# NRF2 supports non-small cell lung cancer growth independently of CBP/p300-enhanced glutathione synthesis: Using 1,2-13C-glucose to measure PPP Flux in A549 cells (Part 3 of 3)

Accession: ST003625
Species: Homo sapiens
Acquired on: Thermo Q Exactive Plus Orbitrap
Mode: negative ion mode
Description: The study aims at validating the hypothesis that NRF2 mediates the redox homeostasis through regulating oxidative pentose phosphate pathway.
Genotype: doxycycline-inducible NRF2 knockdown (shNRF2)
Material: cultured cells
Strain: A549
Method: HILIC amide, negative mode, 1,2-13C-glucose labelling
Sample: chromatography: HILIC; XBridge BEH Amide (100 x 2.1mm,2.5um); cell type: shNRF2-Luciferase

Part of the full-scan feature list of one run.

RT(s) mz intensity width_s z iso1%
173 92.927 1.7e7 3 - -
174 94.924 1.1e7 2 - -
177 94.924 1.2e7 2 - -
178 94.924 1.3e7 2 - -
178 92.927 1.8e7 1 - -
181 94.924 1.4e7 2 - -
181 92.927 2.2e7 1 - -
181 94.924 1.6e7 2 - -
181 134.894 7.1e6 1 - -
184 92.927 2.5e7 3 - -
184 94.924 1.8e7 2 - -
184 96.968 8.6e6 1 - -
184 92.927 2.6e7 1 - -
186 94.924 1.9e7 1 - -
187 92.927 2.8e7 3 - -
189 94.924 2.0e7 3 - -
189 92.927 2.9e7 1 - -
189 92.927 2.9e7 4 - -
189 94.924 2.0e7 3 - -
193 94.924 2.1e7 3 - -
194 92.927 3.0e7 3 - -
195 94.924 2.3e7 2 - -
195 96.968 6.8e6 2 - -
197 94.924 2.3e7 2 - -
199 128.034 1.1e7 13 - -
199 91.030 6.4e7 1 - -
199 152.001 1.7e7 2 1 4
199 261.055 1.2e7 3 1 13
200 195.033 1.9e8 2 - -
200 196.036 8.6e7 2 - -
200 198.043 3.0e7 2 - -
200 197.039 2.5e7 2 - -
200 199.046 1.2e7 2 1 4
200 197.029 8.5e6 2 - -
200 91.030 1.7e8 2 1 2
200 92.927 4.5e7 7 - -
200 96.968 5.5e6 2 - -
200 189.048 5.3e7 2 1 7
200 187.041 5.0e7 2 1 10
200 94.924 3.4e7 3 - -
200 295.040 2.9e7 1 1 13
200 297.047 1.7e7 1 1 8
200 293.034 1.6e7 1 1 16
200 188.052 1.3e7 2 1 10
200 186.045 1.2e7 2 1 16
200 178.017 1.1e7 2 1 7
200 96.921 5.4e6 2 - -
200 89.023 2.9e8 1 1 6
200 91.030 1.9e8 2 1 2
200 223.019 3.7e7 2 1 6
200 221.012 3.1e7 2 1 10
200 300.996 1.4e7 1 - -
200 298.990 1.3e7 1 1 8
200 293.051 7.2e6 2 - -
200 189.033 6.7e6 2 1 9
200 128.034 6.3e6 3 - -
201 134.894 1.3e7 3 - -
201 218.103 1.1e8 2 1 9
201 254.080 1.2e7 2 1 12
202 89.023 2.2e8 1 - -
202 168.989 7.5e6 12 - -
203 89.023 2.3e8 1 - -
203 89.023 2.3e8 2 - -
204 91.030 1.5e8 3 - -
204 90.027 1.4e7 4 - -
205 89.023 2.9e8 2 - -
205 164.071 4.3e7 4 1 10
205 91.030 2.0e8 2 - -
206 203.082 8.1e6 3 1 13
206 112.984 6.8e6 2 - -
207 89.023 3.3e8 2 1 6
207 201.038 1.8e7 7 1 12
207 130.086 7.1e7 4 1 7
207 203.044 2.1e7 7 1 9
208 91.030 2.3e8 2 1 2
208 89.023 3.5e8 5 1 6
208 205.051 6.5e6 7 - -
208 269.088 6.2e6 6 - -
209 157.011 5.4e6 8 - -
210 258.075 6.3e6 3 1 12
211 314.137 2.5e7 3 - -
211 312.130 2.3e7 3 1 17
211 271.095 1.2e7 7 1 11
211 316.143 8.1e6 3 1 14
212 222.098 1.5e7 4 1 11
212 224.105 5.4e6 4 1 14
212 112.984 1.3e7 18 1 2
213 91.030 1.0e8 1 - -
213 90.027 1.1e7 2 - -
213 172.985 7.4e6 4 - -
214 128.958 1.8e8 4 1 2
214 296.882 3.1e7 3 1 5
214 142.974 1.9e7 4 1 4
214 380.844 1.8e7 3 1 6
214 212.920 1.0e7 3 1 4
214 310.898 9.5e6 3 1 6
214 464.805 9.3e6 3 1 7
214 394.859 8.4e6 3 1 7
214 548.767 5.7e6 3 1 8
215 89.023 5.2e7 2 - -
216 91.030 3.4e7 3 - -
216 89.023 5.4e7 3 1 6
216 91.030 3.4e7 1 - -
217 89.023 5.4e7 1 1 6
218 91.030 3.2e7 1 - -
218 130.086 3.4e7 6 1 6
219 218.103 5.4e6 2 1 9
220 89.023 4.5e7 2 1 6
220 248.973 3.2e7 20 - -
220 91.030 2.8e7 2 1 3
221 91.030 2.9e7 2 1 3
221 130.050 9.0e6 3 1 7
221 89.023 4.3e7 1 - -
222 89.023 3.7e7 2 1 0
222 179.055 5.6e6 7 1 8
222 181.062 8.2e6 6 1 5
224 222.098 1.3e7 2 1 11
224 224.105 5.4e6 2 1 13
224 141.016 6.8e6 1 - -
224 75.008 1.5e7 2 1 2
224 102.019 7.3e6 2 1 4
224 257.079 5.5e6 2 1 8
226 146.045 5.4e7 2 1 7
226 89.023 1.9e7 5 - -
226 148.043 1.3e7 5 1 4
227 142.974 1.2e7 9 1 4
228 134.046 7.7e6 25 - -
228 60.016 6.5e6 5 - -
229 127.000 1.2e7 9 - -
230 128.034 5.4e7 2 1 7
230 60.016 7.7e6 3 - -
231 141.016 1.9e7 6 1 4
231 156.990 1.5e7 8 - -
231 183.078 7.9e7 1 1 4
231 181.071 2.9e7 1 1 7
231 312.121 6.8e6 2 1 12
232 308.093 1.0e7 2 1 6
233 124.006 1.0e9 3 1 0
233 249.022 4.8e7 2 1 4
233 125.010 2.3e7 3 - -
233 79.956 1.6e7 2 - -
233 125.006 8.0e6 3 - -
233 271.004 5.5e6 3 1 9
234 116.071 5.1e7 2 1 5
234 286.978 2.1e7 3 1 4
234 130.086 7.3e6 3 - -
234 306.078 9.0e6 2 1 7
234 180.066 2.7e7 3 - -
234 362.137 6.5e6 1 1 13
234 116.071 6.2e7 2 1 4
234 298.142 1.1e7 1 1 9
234 91.030 1.1e7 3 1 3
234 119.034 6.3e6 2 1 5
234 303.179 6.0e6 1 - -
234 221.984 5.4e6 3 1 5
235 181.062 1.9e7 2 1 5
235 181.071 1.4e7 2 - -
235 186.099 9.6e6 2 1 6
235 115.030 7.3e6 2 - -
235 179.055 7.2e6 2 - -
235 127.000 6.3e6 2 - -
235 60.016 1.0e7 1 - -
235 130.086 6.3e6 5 - -
236 141.016 1.7e7 4 - -
237 114.055 3.9e7 4 1 6
237 128.959 1.3e7 8 - -
237 212.033 1.2e7 3 1 8
237 60.016 9.5e6 1 - -
238 60.016 1.0e7 3 - -
238 254.968 1.6e7 6 1 7
238 144.972 7.2e6 5 1 4
239 156.990 3.0e8 8 - -
239 450.922 2.2e7 6 - -
239 436.907 1.3e7 6 - -
239 354.943 8.2e6 6 - -
239 534.884 5.7e6 6 1 12
239 158.988 2.3e7 8 - -
239 452.920 6.6e6 6 - -
239 548.899 8.5e6 6 - -
240 142.974 1.0e8 8 - -
240 352.945 3.9e7 6 1 9
240 338.929 1.9e7 6 1 8
240 157.993 1.4e7 7 1 2
240 240.952 7.0e6 7 - -
241 60.016 1.2e7 2 - -
241 144.972 6.1e6 3 - -
241 141.016 1.6e7 4 - -
243 60.016 1.1e7 2 - -
245 89.023 6.5e6 2 - -
245 60.016 1.1e7 3 - -
245 134.046 6.1e6 9 1 9
246 60.016 9.8e6 1 - -
246 89.023 7.0e6 1 - -
246 60.016 1.1e7 1 - -
247 135.029 9.7e7 5 1 0
247 248.973 2.5e7 7 1 2
247 89.023 6.7e6 1 - -
248 60.016 1.2e7 3 1 2
248 89.023 7.0e6 1 - -
249 89.023 6.5e6 3 - -
250 158.988 7.5e6 1 - -
251 60.016 1.1e7 12 - -
251 352.945 1.3e7 2 1 10
251 254.968 6.2e6 2 1 7
251 450.922 5.8e6 2 1 10
252 156.990 1.7e8 2 1 4
252 142.974 4.0e7 3 1 3
252 336.971 9.8e6 1 1 8
252 434.948 6.0e6 1 1 9
252 418.974 1.1e7 1 1 9
252 238.994 9.5e6 1 1 8
253 141.016 5.0e8 1 - -
253 320.997 2.5e7 2 1 8
253 306.982 7.0e6 2 1 9
253 112.984 6.6e6 1 - -
253 500.978 6.4e6 1 1 12
253 388.985 9.1e6 2 1 9
253 403.000 2.6e7 3 1 11
253 470.988 6.1e6 2 1 13
253 485.004 1.9e7 2 1 15
253 567.007 1.5e7 2 1 16
253 649.010 8.2e6 2 1 21
253 112.984 7.1e6 5 - -
254 127.000 1.2e8 23 1 3
254 291.008 4.8e7 21 1 9
254 209.004 1.7e7 21 1 6
254 358.995 6.3e6 7 1 11
254 141.070 5.8e6 6 - -
254 354.022 9.9e6 2 1 9
255 373.011 5.1e7 21 - -
255 190.015 2.3e7 2 1 4
255 108.011 1.0e7 2 - -
255 436.025 8.4e6 2 1 12
255 272.019 5.4e6 2 - -
255 455.014 3.6e7 20 - -
255 518.028 6.6e6 2 1 16
256 619.020 1.3e7 20 - -
256 88.039 2.2e7 1 - -
256 170.043 5.8e7 2 1 6
257 88.039 3.6e7 3 1 4
257 416.053 2.1e7 2 1 13
257 334.050 2.1e7 2 1 12
257 498.056 1.5e7 2 1 15
257 580.059 1.0e7 2 1 21
257 252.047 1.0e7 2 1 10
257 212.054 9.3e6 4 - -
257 130.050 8.7e6 4 1 4
257 662.063 6.4e6 2 1 20
257 537.017 2.4e7 20 - -
258 141.010 6.4e6 3 - -
258 212.065 1.1e7 2 1 8
259 388.030 3.3e7 22 - -
259 701.024 6.5e6 20 - -
259 140.962 6.2e6 6 - -
259 470.033 2.5e7 20 - -
259 61.227 6.0e6 4 - -
260 141.010 7.1e6 8 - -
261 305.023 2.7e8 27 1 9
261 715.039 2.7e7 19 - -
261 143.020 7.5e6 29 - -
261 471.034 6.5e6 20 - -
261 387.027 2.7e8 22 - -
261 551.033 1.1e8 20 1 17
261 633.036 5.8e7 19 - -
261 61.227 6.1e6 2 - -
261 141.071 6.1e6 3 - -
262 469.029 1.8e8 20 - -
262 118.050 7.7e6 4 - -
262 200.053 2.1e7 4 1 8
263 60.016 6.6e6 2 - -
263 141.069 6.1e6 3 - -
263 61.227 5.9e6 1 - -
263 634.040 1.0e7 19 1 30
263 716.043 6.3e6 19 - -
263 797.043 6.2e6 19 - -
263 307.028 5.5e6 27 - -
264 223.020 1.3e8 28 1 7
264 389.031 7.4e6 26 - -
264 170.043 1.6e7 3 1 6
264 334.050 6.3e6 2 1 13
265 416.053 7.2e6 2 1 11
265 320.034 6.8e6 3 1 18
265 140.961 6.3e6 5 1 5
265 156.027 1.5e7 3 1 9
265 402.037 8.9e6 2 1 18
265 484.040 6.7e6 2 - -
265 141.010 6.3e6 3 1 18
266 248.973 1.1e7 20 - -
266 141.021 5.4e6 28 - -
267 141.010 6.2e6 2 - -
268 216.099 1.7e7 2 1 10
268 298.102 1.2e7 2 1 11
268 141.070 6.4e6 7 1 5
269 174.040 7.7e6 2 1 13
270 145.061 1.0e7 2 1 9
270 141.016 8.7e8 28 1 5
270 227.065 1.4e7 2 1 9
272 140.961 6.5e6 4 - -
272 186.038 2.0e7 2 1 8
272 104.034 8.8e6 2 1 8
273 213.049 2.6e7 3 1 7
273 60.016 8.8e6 2 - -
273 295.052 6.3e6 3 1 13
273 131.045 1.9e7 3 1 5
273 377.056 7.0e6 2 1 12
273 459.059 6.1e6 2 1 16
274 432.044 3.5e7 2 1 18
274 514.047 2.1e7 3 1 22
274 596.050 1.1e7 3 1 26
275 306.077 7.0e7 2 1 15
275 328.059 5.9e7 2 1 15
275 410.062 5.0e7 2 1 18
275 350.041 2.9e7 2 1 14
275 146.045 6.4e7 2 1 10
275 250.031 2.6e7 2 1 12
275 168.027 2.4e7 2 1 11
275 332.034 1.7e7 3 1 14
275 414.037 1.2e7 3 1 20
275 228.049 1.1e7 2 1 11
275 496.041 8.3e6 3 1 22
276 578.044 7.0e6 3 1 23
276 141.069 5.8e6 4 1 5
277 141.010 6.5e6 8 - -
277 619.020 6.2e6 4 - -
278 239.077 8.4e7 2 1 10
278 715.039 1.6e7 4 1 21
278 225.061 6.9e6 2 1 12
278 179.055 1.2e8 2 1 7
278 634.039 6.6e6 4 1 27
278 236.015 5.9e6 2 1 18
279 132.029 1.0e7 2 1 9
279 140.961 6.3e6 4 1 6
280 141.011 6.2e6 4 - -
280 610.970 5.5e6 1 1 14
280 96.968 1.1e8 1 - -
280 528.967 1.2e7 2 1 12
281 96.968 3.1e8 2 - -
281 248.973 7.6e6 3 - -
281 260.976 4.2e7 5 - -
281 200.954 8.9e6 6 - -
282 260.892 1.5e7 3 - -
282 238.910 1.0e7 3 - -
282 178.972 1.2e8 4 1 3
282 216.928 4.1e7 2 - -
282 194.946 1.8e7 2 - -
282 478.828 1.7e7 2 1 2
282 336.888 1.7e7 2 - -
282 500.810 1.5e7 2 1 4
282 198.917 1.4e7 2 - -
282 456.847 1.4e7 2 - -
282 380.851 1.3e7 3 - -
282 176.935 1.2e7 2 - -
282 620.769 8.5e6 2 - -
282 576.805 7.2e6 2 - -
282 380.935 7.0e6 3 1 6
282 314.906 6.1e6 2 - -
282 462.813 5.8e6 2 1 7
282 342.896 2.3e7 4 1 3
282 298.932 2.2e7 3 1 3
282 358.870 1.8e7 2 - -
282 320.914 1.5e7 3 - -
282 462.855 1.2e7 3 1 3
282 440.873 1.0e7 3 - -
282 522.792 9.5e6 3 - -
282 598.788 7.5e6 2 - -
282 451.822 6.3e6 2 1 8
282 78.958 8.0e7 2 - -
282 164.956 1.2e7 3 - -
283 96.968 3.1e8 2 1 0
283 484.837 1.1e7 4 1 4
283 268.942 8.0e6 6 1 6
283 402.917 7.7e6 4 - -
283 424.899 1.4e7 4 - -
283 282.958 5.9e7 6 - -
283 364.961 3.7e7 6 - -
283 506.902 1.0e7 5 - -
283 588.905 5.6e6 3 1 12
284 446.964 2.3e7 3 - -
284 528.967 1.2e7 2 1 11
284 387.026 1.2e8 2 1 12
284 142.019 3.1e7 3 - -
284 551.033 2.8e7 2 1 16
284 291.008 1.8e7 3 1 9
284 209.004 7.5e6 3 1 8
284 610.970 5.6e6 2 1 11
284 305.023 1.4e8 3 1 9
284 223.020 8.6e7 3 1 7
284 469.029 5.6e7 2 1 15
284 373.011 1.8e7 3 1 10
284 633.036 1.2e7 2 1 20
284 455.014 8.9e6 2 1 15
285 371.053 1.4e7 2 1 12
285 453.056 8.8e6 2 1 12
285 289.050 1.4e7 2 1 11
285 266.984 6.4e6 2 - -
285 125.042 4.0e7 2 1 4
285 207.046 9.2e6 2 1 7
285 162.998 5.3e6 2 - -
286 154.061 1.9e7 1 - -
286 216.928 1.3e7 3 - -
